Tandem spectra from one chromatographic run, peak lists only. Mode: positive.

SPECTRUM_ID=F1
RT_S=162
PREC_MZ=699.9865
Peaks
(699.9811 999)
(659.2844 460)
(175.0998 41)
(691.4783 40)
(277.2154 38)
(177.1117 33)
(133.0853 31)
(691.4297 30)
(691.4520 30)
(503.3183 26)
(459.2800 25)
(89.0606 20)
(233.1960 18)
(191.0889 16)
(639.3148 15)
(347.2570 14)
(147.0804 14)
(133.0685 13)
(279.1538 13)
(87.0443 11)

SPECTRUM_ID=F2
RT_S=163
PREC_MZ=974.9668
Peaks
(637.3114 999)
(581.2548 636)
(659.2934 339)
(637.2758 333)
(974.9713 137)

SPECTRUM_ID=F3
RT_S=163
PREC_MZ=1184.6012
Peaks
(531.2736 999)
(1184.5938 355)
(637.3033 252)
(654.3256 77)
(548.2977 56)
(397.1994 54)
(119.0853 25)
(411.1823 25)
(263.1284 20)

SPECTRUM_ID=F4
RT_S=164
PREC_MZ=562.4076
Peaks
(562.4044 999)
(545.3716 163)
(531.2717 105)
(433.2578 95)
(427.3102 94)
(315.1826 86)
(119.0840 66)
(133.0922 51)
(177.1190 49)
(165.0835 39)
(395.3095 18)
(315.1721 16)
(163.1101 12)

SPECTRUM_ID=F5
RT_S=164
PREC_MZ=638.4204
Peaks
(582.2441 999)
(526.1843 230)
(638.4236 211)
(581.2407 151)
(394.0877 74)
(525.1774 74)
(337.0276 69)
(393.0873 57)
(470.1203 49)
(338.0245 40)
(636.2703 30)
(239.0479 23)
(553.2521 22)

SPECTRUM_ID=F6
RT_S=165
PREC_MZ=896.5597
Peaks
(896.5629 999)
(879.6373 34)
(277.2161 16)
(321.2348 16)
(177.1116 15)
(133.0865 13)
(233.1859 11)
(165.0933 11)
(377.3254 10)
(221.1428 10)
(89.0615 9)
(193.1215 8)
(260.2122 8)
(879.5993 7)
(767.5125 7)
(147.0799 6)
(366.1176 6)
(131.0705 6)
(87.0481 6)

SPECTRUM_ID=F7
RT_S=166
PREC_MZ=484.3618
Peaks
(484.3636 999)
(271.1533 282)
(299.1501 108)
(327.2199 76)
(355.2141 26)
(383.2816 24)
(121.0650 24)
(165.0882 21)
(482.8377 18)
(133.0877 17)
(411.2793 17)
(73.0306 14)
(209.1222 13)
(57.0721 12)
(227.1320 11)
(89.0565 9)
(355.1944 9)
(177.1257 9)
(147.0848 8)
(209.1093 7)
(177.1116 7)
(165.1036 6)

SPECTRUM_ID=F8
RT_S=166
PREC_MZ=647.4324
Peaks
(647.4328 999)
(638.9302 105)
(277.2115 61)
(133.0884 38)
(177.1081 32)
(630.4557 30)
(235.1218 28)
(175.1000 24)
(337.1549 17)
(121.0649 17)
(518.2591 14)
(131.0689 13)
(113.1346 13)
(259.2058 10)
(57.0725 9)
(177.1200 8)
(638.9052 8)
(147.0711 7)
(582.8381 7)
(525.3116 7)
(373.2184 6)
(293.1213 5)

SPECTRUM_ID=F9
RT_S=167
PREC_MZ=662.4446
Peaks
(662.4459 999)
(653.9326 103)
(277.2151 45)
(645.4731 43)
(133.0859 32)
(177.1123 27)
(259.2039 23)
(233.1914 22)
(89.0606 19)
(335.2249 18)
(644.4797 17)
(555.3615 17)
(175.0936 16)
(303.2337 15)
(654.4397 15)
(634.4263 13)
(374.7406 13)
(432.2773 11)
(330.7187 11)
(147.0803 11)
(503.3278 11)
(275.2449 11)
(352.7329 11)
(163.1084 11)
(121.0631 11)
(590.3843 11)
(388.2527 11)
(191.1054 10)
(131.0702 10)
(533.3572 10)
(505.3244 10)
(300.2017 10)
(645.4996 10)
(547.3773 10)
(599.3929 9)
(221.1393 9)

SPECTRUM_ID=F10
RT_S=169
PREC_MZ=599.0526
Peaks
(599.0565 999)
(473.3481 394)
(277.2147 258)
(133.0840 164)
(233.2084 158)
(135.0814 135)
(247.2125 122)
(472.3445 112)
(315.1774 69)
(477.3161 57)
(233.1879 40)
(165.1001 33)

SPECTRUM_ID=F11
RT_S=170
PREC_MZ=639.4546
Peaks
(639.4492 999)
(583.2445 216)
(133.0856 83)
(177.1116 72)
(389.3325 71)
(100.1107 58)
(221.1440 53)
(583.2259 43)
(510.1937 40)
(583.2795 22)
(159.0771 11)
(87.0443 8)

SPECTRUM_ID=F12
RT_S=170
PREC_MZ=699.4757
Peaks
(699.4731 999)
(219.1750 53)
(277.2159 36)
(231.1806 29)
(690.9512 23)
(263.1976 23)
(133.0859 23)
(221.1453 22)
(691.4708 18)
(147.0836 17)
(553.2565 16)
(87.0424 16)
(177.1127 16)
(131.0683 16)
(165.0956 16)
(303.2418 15)
(471.3328 15)
(697.2570 14)
(121.0673 13)
(647.4333 13)
(691.4448 9)
(89.0592 8)
(57.0736 5)
(100.1165 5)

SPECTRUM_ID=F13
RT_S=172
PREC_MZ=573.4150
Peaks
(573.4139 999)
(508.8393 157)
(556.4218 93)
(564.8975 71)
(452.7763 59)
(133.0836 36)
(177.1102 36)
(277.2144 24)
(444.2969 22)
(57.0714 19)
(121.0642 19)
(509.3380 17)
(89.0601 16)
(555.4236 16)
(165.0909 15)
(359.2017 15)
(416.2761 14)
(209.1162 12)
(427.3002 12)
(265.1633 10)
(415.2797 10)
(233.1884 10)
(149.0954 9)
(397.2621 9)
(362.3221 9)
(443.2972 8)
(428.3103 8)
(131.0661 8)
(472.3171 8)
(173.0949 8)
(389.3380 7)
(175.0949 7)
(147.0792 6)
(259.2067 6)
(113.1316 6)
(571.5943 6)

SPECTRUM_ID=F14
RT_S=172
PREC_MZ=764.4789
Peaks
(764.4780 999)
(747.5514 39)
(277.2203 36)
(233.1835 23)
(579.5212 16)
(762.0538 13)
(321.2403 13)
(121.0663 9)
(755.9586 8)
(57.0748 7)
(133.0857 7)
(323.1708 7)
(319.2381 7)
(191.0972 7)
(432.7804 6)
(103.0413 6)
(209.1196 5)
(178.1148 5)

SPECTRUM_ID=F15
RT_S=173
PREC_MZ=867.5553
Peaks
(867.5538 999)
(165.0858 15)
(277.2147 15)
(133.0857 9)
(233.1920 8)
(177.1103 7)
(209.1171 6)

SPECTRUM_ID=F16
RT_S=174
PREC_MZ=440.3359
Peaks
(440.3388 999)
(255.1214 354)
(227.1273 186)
(165.0891 89)
(311.1799 56)
(121.0643 54)
(73.0271 22)
(73.0325 15)

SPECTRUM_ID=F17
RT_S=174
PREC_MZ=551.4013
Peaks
(551.4006 999)
(486.8241 189)
(430.7599 85)
(542.8881 74)
(277.2143 72)
(57.0727 45)
(133.0834 41)
(233.1898 37)
(89.0602 34)
(543.3986 28)
(121.0645 25)
(177.1132 24)
(165.0934 23)
(397.2567 22)
(221.1384 22)
(487.3277 20)
(234.1921 19)
(131.0708 18)
(278.2232 14)
(299.1895 13)
(175.0947 13)
(453.3213 12)
(87.0454 11)
(549.2558 10)
(327.2033 10)
(507.3214 10)
(321.2487 10)
(478.3073 10)

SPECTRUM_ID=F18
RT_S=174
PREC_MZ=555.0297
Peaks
(555.0313 999)
(233.1841 150)
(277.2205 112)
(57.0705 61)
(459.2849 57)
(537.4278 47)
(469.2246 44)
(89.0624 38)
(121.0686 37)
(149.0975 33)
(224.0581 30)
(490.3091 30)
(403.7561 27)
(175.0997 27)
(277.2447 22)
(209.1100 19)
(91.0527 19)
(310.1509 12)
(103.0368 10)

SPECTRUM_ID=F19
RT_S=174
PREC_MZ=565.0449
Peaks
(565.0424 999)
(233.1881 62)
(277.2139 55)
(275.2366 35)
(133.0857 30)
(121.0629 28)
(131.0647 28)
(440.7818 25)
(409.2882 24)
(374.7314 23)
(321.2336 22)
(289.2133 21)
(177.1104 20)
(175.1031 18)
(207.1207 17)
(233.1744 14)
(89.0626 13)
(389.7672 12)
(87.0431 11)
(135.0747 11)
(235.1323 9)
(165.0897 8)
(179.1027 6)

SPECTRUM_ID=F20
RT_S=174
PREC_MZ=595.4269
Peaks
(595.4268 999)
(175.0919 125)
(586.9197 105)
(530.8445 73)
(530.8719 73)
(133.0857 71)
(389.3443 70)
(277.2094 66)
(221.1384 59)
(323.7327 57)
(219.1218 47)
(89.0606 45)
(165.0887 30)
(149.0983 29)
(57.0717 27)
(87.0417 22)
(547.3340 18)
(535.3381 18)

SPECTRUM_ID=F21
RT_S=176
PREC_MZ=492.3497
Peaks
(492.3472 999)
(433.2750 78)
(133.0841 37)
(483.8325 35)
(371.7206 31)
(307.1160 28)
(279.1380 27)
(277.2142 18)
(57.0757 16)
(369.0199 10)
(65.0352 9)
(235.1226 8)
(89.0582 8)
(147.0787 6)
(103.0409 5)

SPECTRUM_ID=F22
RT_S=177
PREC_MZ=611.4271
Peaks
(611.4303 999)
(602.9022 255)
(559.3828 82)
(329.1735 63)
(602.9396 57)
(147.0829 56)
(177.1086 31)
(515.3563 26)

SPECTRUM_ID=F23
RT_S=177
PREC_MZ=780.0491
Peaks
(277.2148 999)
(233.1903 608)
(133.0860 269)
(147.0783 233)
(777.5040 224)
(165.0902 224)
(121.0641 221)
(321.2421 184)
(278.2186 175)
(191.0959 153)
(447.7734 142)
(234.1956 139)
(209.1160 137)
(469.7875 132)
(175.0962 130)
(448.2768 130)
(426.2601 127)
(131.0694 126)
(57.0721 125)

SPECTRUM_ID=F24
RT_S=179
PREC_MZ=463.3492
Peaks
(463.3530 999)
(454.8378 220)
(446.1190 163)
(133.0905 149)
(175.1022 102)
(309.1904 45)

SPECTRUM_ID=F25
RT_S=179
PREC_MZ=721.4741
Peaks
(233.1880 999)
(277.2104 946)
(712.9512 885)
(704.4951 770)
(133.0859 686)
(719.1603 667)
(121.0637 580)
(321.2330 483)
(147.0835 478)
(235.1221 476)
(177.1176 441)
(278.2153 405)
(477.2713 362)
(209.1158 359)
(455.8015 354)
(57.0741 353)
(148.0831 353)
(411.2472 336)
(175.1115 329)
(303.2254 325)
(678.4291 324)
(191.1047 315)
(165.0919 285)
(191.0907 258)
(89.0632 254)
(211.1341 241)

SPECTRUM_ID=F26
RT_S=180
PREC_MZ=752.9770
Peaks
(735.4895 999)
(277.2180 457)
(623.3696 271)
(233.1912 271)
(133.0854 263)
(177.1117 208)
(89.0613 152)
(209.1179 128)
(735.4533 126)
(407.2038 123)
(121.0656 122)
(321.2411 122)
(750.5189 112)
(147.0820 103)
(750.6039 93)
(175.0941 92)
(736.5087 92)
(57.0730 90)
(211.1239 89)
(322.2424 85)
(149.0926 75)
(193.1227 71)
(191.1060 70)

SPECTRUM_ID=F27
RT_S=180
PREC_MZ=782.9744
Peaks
(782.9807 999)
(147.0797 43)
(277.2121 41)
(184.0761 34)
(233.1927 19)
(121.0622 15)
(235.1308 8)

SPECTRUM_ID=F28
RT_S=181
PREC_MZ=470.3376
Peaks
(470.3355 999)
(349.7101 312)
(327.2133 201)
(57.0715 196)
(461.8290 191)
(405.7658 157)
(327.2861 121)
(113.1313 118)
(259.2019 107)
(133.0865 103)

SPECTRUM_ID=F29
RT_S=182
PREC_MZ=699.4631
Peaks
(699.4559 999)
(233.1873 30)
(277.2172 26)
(165.0886 21)
(121.0676 20)
(133.0887 15)
(191.0936 14)
(57.0763 14)
(697.2248 12)
(337.1581 11)
(470.3226 10)
(89.0609 8)
(278.2200 6)
(177.1206 6)
(175.0964 6)

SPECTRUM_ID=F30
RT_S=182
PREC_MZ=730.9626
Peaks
(277.2155 999)
(233.1899 556)
(234.1947 479)
(219.1261 463)
(278.2176 461)
(177.1105 416)
(121.0650 377)
(728.6385 362)
(133.0843 341)
(692.4681 314)
(543.3669 278)
(147.0793 271)
(713.4904 239)
(211.1241 216)
(322.2486 214)
(451.2334 190)
(57.0694 180)
(209.1140 172)
(89.0611 169)
(122.0668 165)
(166.0995 154)
(278.2366 149)
(207.1399 129)
(165.0924 115)
(212.1292 87)

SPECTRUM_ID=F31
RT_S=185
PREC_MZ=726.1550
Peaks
(100.1129 999)
(277.2227 772)
(233.1875 653)
(689.5145 562)
(667.5187 276)
(88.1103 251)
(184.0765 218)
(133.0827 185)
(113.1369 171)
(277.2064 148)
(177.1049 142)
(55.0590 119)
(471.3516 116)
(83.0891 97)
(121.0611 59)
(103.0368 54)

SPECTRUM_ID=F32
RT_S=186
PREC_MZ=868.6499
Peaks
(868.6480 999)
(851.6234 61)
(739.4974 28)
(738.5034 21)
(345.2439 19)
(477.3244 12)
(389.2640 9)
(833.5748 9)
(865.8802 8)
(433.2888 8)
(391.3502 8)
(521.3438 7)
(133.0859 7)
(850.6178 6)
(390.3416 6)
(283.2070 5)

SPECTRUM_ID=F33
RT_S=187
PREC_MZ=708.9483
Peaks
(691.4581 999)
(277.2138 410)
(233.1922 238)
(133.0865 155)
(692.4652 149)
(278.2233 121)
(89.0613 112)
(580.3486 99)
(175.0973 99)
(607.4947 95)
(165.0892 78)
(353.2095 77)
(234.1890 75)
(579.3444 74)
(177.1112 71)
(57.0720 70)
(699.9759 68)
(321.2371 68)
(259.2060 66)
(299.1801 62)
(177.1215 62)
(209.1171 59)
(87.0472 58)
(219.1240 57)
(149.0962 56)
(147.0811 56)
(706.2146 55)
(265.1691 54)
(166.0921 53)
(131.0682 53)

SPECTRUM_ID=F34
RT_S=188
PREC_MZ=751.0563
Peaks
(277.2158 999)
(233.1897 668)
(278.2184 274)
(121.0646 259)
(165.0907 250)
(133.0862 241)
(147.0800 199)
(748.6004 176)
(321.2433 164)
(742.4877 164)
(175.0958 161)
(191.0979 141)
(259.2065 140)
(57.0719 139)
(686.4218 136)
(209.1164 122)

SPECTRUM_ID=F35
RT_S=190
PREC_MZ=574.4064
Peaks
(574.4021 999)
(532.3835 106)
(509.8181 99)
(273.2182 85)
(133.0849 80)
(565.9028 73)
(511.3700 63)
(321.2448 63)
(459.3250 62)
(557.4199 55)
(467.3494 50)
(427.3060 48)
(515.3642 46)
(373.1868 45)
(233.1912 44)
(488.3383 44)
(559.3796 41)
(277.2160 41)
(488.3494 39)
(89.0595 38)
(471.3229 38)
(444.3332 35)
(219.1337 34)
(565.8761 31)
(131.0685 30)
(315.1690 28)
(147.0850 28)
(572.5905 28)
(352.7544 27)
(149.0945 27)
(57.0719 24)
(165.0905 22)
(175.0952 22)
(361.2191 22)
(299.1873 20)
(269.1779 19)

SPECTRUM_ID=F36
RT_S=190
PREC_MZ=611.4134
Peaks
(611.4106 999)
(233.1920 71)
(602.9103 51)
(321.2408 49)
(277.2097 34)
(121.0652 28)
(133.0825 24)
(288.0674 23)
(259.2035 22)
(219.1717 20)
(385.2234 20)
(131.0756 20)
(57.0734 14)
(420.2427 14)
(147.0601 12)
(147.0823 12)
(297.1280 12)
(175.0917 9)
(87.0450 6)

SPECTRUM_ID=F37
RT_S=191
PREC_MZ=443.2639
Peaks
(443.2576 999)
(323.2245 970)
(309.2061 414)
(383.2901 86)
(383.2362 57)
(383.2569 29)
(323.2550 26)

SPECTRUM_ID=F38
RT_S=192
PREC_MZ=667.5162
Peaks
(667.5156 999)
(309.2103 315)
(323.2288 258)
(607.4925 113)
(607.5090 74)
(650.4518 60)
(650.4249 24)
(88.0790 23)
(233.1547 10)
(383.2398 9)
(607.5309 8)

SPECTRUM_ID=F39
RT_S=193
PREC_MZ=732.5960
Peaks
(603.4098 999)
(715.5349 935)
(491.2840 180)
(389.3430 173)
(277.2172 151)
(133.0858 140)
(177.1116 120)
(321.2430 59)
(89.0606 43)
(559.3781 43)
(259.2057 39)
(221.1375 39)
(165.0912 39)
(730.2254 35)
(433.3680 35)
(209.1160 32)
(261.2224 31)
(265.1646 31)
(149.0967 30)
(515.3563 29)
(233.1911 29)
(147.0812 27)
(309.1924 26)
(121.0651 23)
(175.0990 22)

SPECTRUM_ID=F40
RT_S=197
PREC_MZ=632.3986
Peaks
(632.4004 999)
(615.4617 94)
(517.3620 89)
(502.3416 64)
(615.4872 58)
(277.2140 44)
(503.3434 26)
(395.1648 26)
(57.0752 25)
(503.3733 23)
(277.2256 22)
(410.7441 21)
(177.1102 21)
(121.0641 20)
(233.1953 19)
(149.0947 19)
(103.0416 18)
(516.3641 18)
(467.3047 17)
(425.7540 16)
(233.1814 15)
(133.0823 14)
(165.0954 13)
(150.0997 13)
(259.2031 13)
(567.8228 12)
(119.0551 11)
(177.0954 10)
(147.0829 9)
(131.0672 9)
(293.1184 9)
(293.1329 9)
(113.1359 8)
(376.3290 8)
(89.0585 7)
(191.0907 7)

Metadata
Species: Rattus norvegicus
Study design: Rats selectively bred for low (LCR) or high (HCR) running capacity were sampled at rest or after 10 minutes of exercise. Mitochondria isolated from gastrocnemius muscle were profiled by lipidomics-style LC-MS. The design compares exercise versus rest and the two lines.
Method: positive mode
Material: isolated skeletal muscle mitochondria (gastrocnemius)
Strain: high capacity runner (HCR)
Treatment: rest (no exercise)
Dataset: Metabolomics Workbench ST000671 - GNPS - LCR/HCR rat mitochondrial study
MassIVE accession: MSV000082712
